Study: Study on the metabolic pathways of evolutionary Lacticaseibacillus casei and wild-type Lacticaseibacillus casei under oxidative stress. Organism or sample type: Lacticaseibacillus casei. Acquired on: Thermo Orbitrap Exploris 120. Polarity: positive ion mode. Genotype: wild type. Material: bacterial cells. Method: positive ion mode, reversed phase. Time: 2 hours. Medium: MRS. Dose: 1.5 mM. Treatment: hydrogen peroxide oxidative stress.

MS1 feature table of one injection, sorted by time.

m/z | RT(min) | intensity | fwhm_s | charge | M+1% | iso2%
578.8810 | 6.71 | 4.1e6 | 4 | 2 | 61 | -
518.3762 | 6.71 | 6.0e6 | 6 | 1 | 35 | -
848.5582 | 6.71 | 5.7e6 | 11 | 2 | 91 | -
805.0339 | 6.71 | 5.5e6 | 13 | 1 | 19 | -
807.0094 | 6.71 | 4.6e6 | 13 | 2 | 93 | -
490.3447 | 6.71 | 3.0e6 | 6 | 1 | 31 | -
495.3000 | 6.71 | 1.9e6 | 5 | - | - | -
829.0226 | 6.72 | 5.1e6 | 12 | 2 | 105 | -
526.4317 | 6.72 | 2.8e6 | 7 | - | - | -
824.5744 | 6.72 | 2.6e6 | 7 | 1 | 46 | -
804.5318 | 6.73 | 6.2e6 | 12 | - | - | -
602.4569 | 6.73 | 3.2e6 | 67 | 1 | 46 | -
783.0207 | 6.73 | 4.8e6 | 13 | - | - | -
785.9999 | 6.73 | 1.9e6 | 11 | 2 | 61 | -
554.8920 | 6.74 | 4.2e6 | 5 | 2 | 34 | -
601.5191 | 6.74 | 2.1e6 | 68 | - | - | -
556.8680 | 6.74 | 4.8e6 | 5 | 2 | 59 | -
808.0130 | 6.74 | 2.5e6 | 10 | - | - | -
740.9704 | 6.75 | 3.0e6 | 13 | 2 | 104 | -
300.2898 | 6.75 | 2.3e6 | 4 | 1 | 21 | -
780.5477 | 6.75 | 2.8e6 | 7 | 1 | 44 | -
782.5187 | 6.76 | 5.1e6 | 14 | - | - | -
762.9834 | 6.76 | 3.6e6 | 13 | 2 | 86 | -
570.4583 | 6.76 | 2.4e6 | 7 | - | - | -
554.3903 | 6.76 | 6.3e6 | 5 | - | - | -
784.9964 | 6.76 | 4.2e6 | 14 | 2 | 111 | -
761.5097 | 6.76 | 2.0e6 | 13 | - | - | -
736.5213 | 6.77 | 2.5e6 | 6 | 1 | 35 | -
760.5059 | 6.77 | 4.9e6 | 12 | 2 | 83 | -
805.5355 | 6.77 | 2.7e6 | 12 | - | - | -
716.9815 | 6.77 | 2.1e6 | 13 | - | - | -
783.5231 | 6.77 | 2.3e6 | 11 | - | - | -
534.8548 | 6.78 | 4.3e6 | 7 | 2 | 56 | -
738.4927 | 6.78 | 4.3e6 | 12 | 2 | 77 | -
692.4943 | 6.78 | 2.3e6 | 6 | - | - | -
428.3161 | 6.79 | 3.3e6 | 3 | 1 | 39 | -
697.4478 | 6.79 | 2.0e6 | 10 | - | - | -
600.4323 | 6.80 | 2.2e6 | 4 | 2 | 75 | -
662.4403 | 6.80 | 3.7e6 | 3 | 2 | 81 | -
716.4795 | 6.80 | 2.9e6 | 12 | 1 | 39 | -
540.5353 | 6.80 | 2.7e6 | 23 | - | - | -
482.4053 | 6.80 | 2.6e6 | 7 | - | - | -
664.9184 | 6.80 | 2.4e6 | 3 | 2 | 81 | -
438.3790 | 6.81 | 2.6e6 | 7 | 1 | 24 | -
694.4669 | 6.81 | 2.1e6 | 14 | - | - | -
640.4271 | 6.82 | 6.2e6 | 3 | 2 | 79 | -
642.9050 | 6.82 | 4.3e6 | 3 | 2 | 61 | -
718.9572 | 6.82 | 2.3e6 | 13 | - | - | -
618.4140 | 6.83 | 1.1e7 | 3 | 2 | 69 | -
88.0757 | 6.84 | 7.8e6 | 114 | - | - | -
620.8916 | 6.84 | 6.8e6 | 3 | 2 | 64 | -
394.3317 | 6.85 | 9.8e6 | 3 | 1 | 24 | -
617.5140 | 6.85 | 6.4e6 | 40 | - | - | -
580.8965 | 6.85 | 2.6e6 | 3 | 2 | 46 | -
683.6381 | 6.85 | 2.4e6 | 58 | - | - | -
601.3561 | 6.85 | 2.3e6 | 3 | 2 | 78 | -
596.4007 | 6.85 | 1.4e7 | 3 | 2 | 67 | -
598.8784 | 6.85 | 1.0e7 | 3 | 2 | 76 | -
512.8416 | 6.85 | 3.4e6 | 8 | - | - | -
578.4190 | 6.85 | 3.1e6 | 5 | 2 | 61 | -
664.4569 | 6.85 | 2.4e6 | 8 | 2 | 58 | -
510.3638 | 6.86 | 2.7e6 | 8 | 1 | 20 | -
963.6235 | 6.87 | 4.1e6 | 6 | 1 | 51 | 24
565.8741 | 6.87 | 2.2e6 | 3 | 2 | 67 | -
576.8651 | 6.87 | 1.4e7 | 3 | 2 | 59 | -
579.3429 | 6.87 | 3.1e6 | 3 | 2 | 60 | -
642.4438 | 6.87 | 2.4e6 | 3 | 2 | 76 | -
554.8522 | 6.89 | 1.5e7 | 3 | 2 | 63 | -
557.3299 | 6.89 | 3.9e6 | 3 | 2 | 57 | -
464.3583 | 6.89 | 6.2e6 | 3 | 1 | 26 | -
469.3137 | 6.89 | 4.6e6 | 3 | 1 | 24 | -
543.8612 | 6.89 | 3.1e6 | 3 | 2 | 64 | -
620.4299 | 6.90 | 4.0e6 | 3 | 2 | 67 | -
622.9074 | 6.90 | 2.5e6 | 3 | 2 | 59 | -
532.8391 | 6.91 | 1.4e7 | 3 | 2 | 59 | -
919.5971 | 6.91 | 6.3e6 | 6 | - | - | -
535.3169 | 6.91 | 4.2e6 | 3 | 2 | 51 | -
558.8835 | 6.91 | 3.7e6 | 3 | 2 | 63 | -
556.4056 | 6.91 | 4.8e6 | 4 | 2 | 59 | -
521.8481 | 6.91 | 3.0e6 | 3 | 2 | 62 | -
513.3417 | 6.91 | 2.4e6 | 8 | 2 | 50 | -
598.4165 | 6.92 | 6.6e6 | 3 | 2 | 64 | -
600.8940 | 6.92 | 4.0e6 | 3 | 2 | 66 | -
510.8260 | 6.92 | 8.5e6 | 3 | 2 | 48 | -
508.3481 | 6.92 | 4.5e6 | 3 | 2 | 57 | -
513.3036 | 6.92 | 2.8e6 | 2 | 2 | 61 | -
618.4873 | 6.92 | 2.3e6 | 53 | - | - | -
998.6630 | 6.92 | 6.3e6 | 3 | 1 | 44 | -
499.8349 | 6.92 | 2.4e6 | 3 | 2 | 55 | -
576.4031 | 6.93 | 7.7e6 | 3 | 2 | 68 | -
578.8809 | 6.93 | 5.3e6 | 3 | 2 | 64 | -
682.6347 | 6.93 | 4.8e6 | 59 | - | - | -
534.3927 | 6.93 | 3.5e6 | 5 | 1 | 26 | -
536.8704 | 6.94 | 3.1e6 | 4 | 2 | 62 | -
982.6694 | 6.94 | 2.1e6 | 3 | 1 | 59 | 22
708.5128 | 6.95 | 3.7e6 | 48 | 1 | 47 | -
554.3901 | 6.96 | 1.1e7 | 3 | 2 | 55 | -
556.8677 | 6.96 | 6.5e6 | 3 | 2 | 60 | -
545.8764 | 6.96 | 2.7e6 | 3 | 2 | 52 | -
534.8938 | 6.96 | 2.0e6 | 5 | - | - | -
